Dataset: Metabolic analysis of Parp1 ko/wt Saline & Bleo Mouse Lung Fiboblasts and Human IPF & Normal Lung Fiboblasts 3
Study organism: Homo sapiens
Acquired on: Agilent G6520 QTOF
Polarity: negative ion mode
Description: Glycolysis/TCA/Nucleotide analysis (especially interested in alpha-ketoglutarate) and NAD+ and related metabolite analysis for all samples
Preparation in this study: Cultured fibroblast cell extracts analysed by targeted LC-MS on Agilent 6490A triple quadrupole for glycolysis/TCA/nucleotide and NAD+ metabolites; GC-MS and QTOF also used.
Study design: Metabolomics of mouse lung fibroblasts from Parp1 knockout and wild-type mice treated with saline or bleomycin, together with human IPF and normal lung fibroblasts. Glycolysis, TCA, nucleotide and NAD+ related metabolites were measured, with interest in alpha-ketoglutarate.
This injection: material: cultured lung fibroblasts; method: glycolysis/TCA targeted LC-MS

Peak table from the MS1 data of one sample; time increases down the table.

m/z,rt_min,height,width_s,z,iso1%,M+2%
470.254,16.04,9.3e2,82,-,-,-
136.935,16.04,7.2e2,27,-,-,-
248.043,16.06,9.5e2,18,-,-,-
145.095,16.06,6.5e2,69,-,-,-
129.091,16.06,5.6e2,40,-,-,-
325.016,16.09,1.2e3,21,-,-,-
487.286,16.09,1.1e3,33,-,-,-
176.046,16.11,6.3e2,13,-,-,-
339.033,16.11,5.9e2,13,-,-,-
258.037,16.13,1.3e3,8,-,-,-
274.053,16.13,9.8e2,24,-,-,-
806.229,16.14,8.6e2,7,-,-,-
503.266,16.14,6.3e2,20,-,-,-
250.982,16.14,5.9e2,11,-,-,-
713.347,16.16,6.6e2,11,-,-,-
263.049,16.16,6.5e2,10,-,-,-
287.909,16.16,6.4e2,27,-,-,-
158.083,16.18,5.6e2,11,-,-,-
260.024,16.19,7.4e2,11,-,-,-
142.020,16.19,6.5e2,17,-,-,-
174.953,16.21,6.9e2,23,-,-,-
121.032,16.23,6.7e2,20,-,-,-
292.892,16.23,6.3e2,24,-,-,-
174.986,16.23,5.7e2,22,-,-,-
312.906,16.23,5.7e2,17,-,-,-
171.135,16.24,1.1e3,31,-,-,-
325.019,16.24,1.0e3,13,-,-,-
176.042,16.24,8.0e2,13,-,-,-
760.262,16.24,7.1e2,9,-,-,-
284.267,16.26,1.0e3,100,-,-,-
193.051,16.26,8.0e2,10,-,-,-
152.938,16.28,7.8e2,27,-,-,-
581.956,16.29,6.9e2,32,-,-,-
248.046,16.31,8.3e2,10,-,-,-
1010.022,16.31,7.2e2,133,-,-,-
234.921,16.31,7.1e2,8,-,-,-
208.070,16.33,5.8e2,10,-,-,-
193.055,16.34,7.4e2,7,-,-,-
195.807,16.36,6.7e2,10,-,-,-
433.291,16.36,5.8e2,21,-,-,-
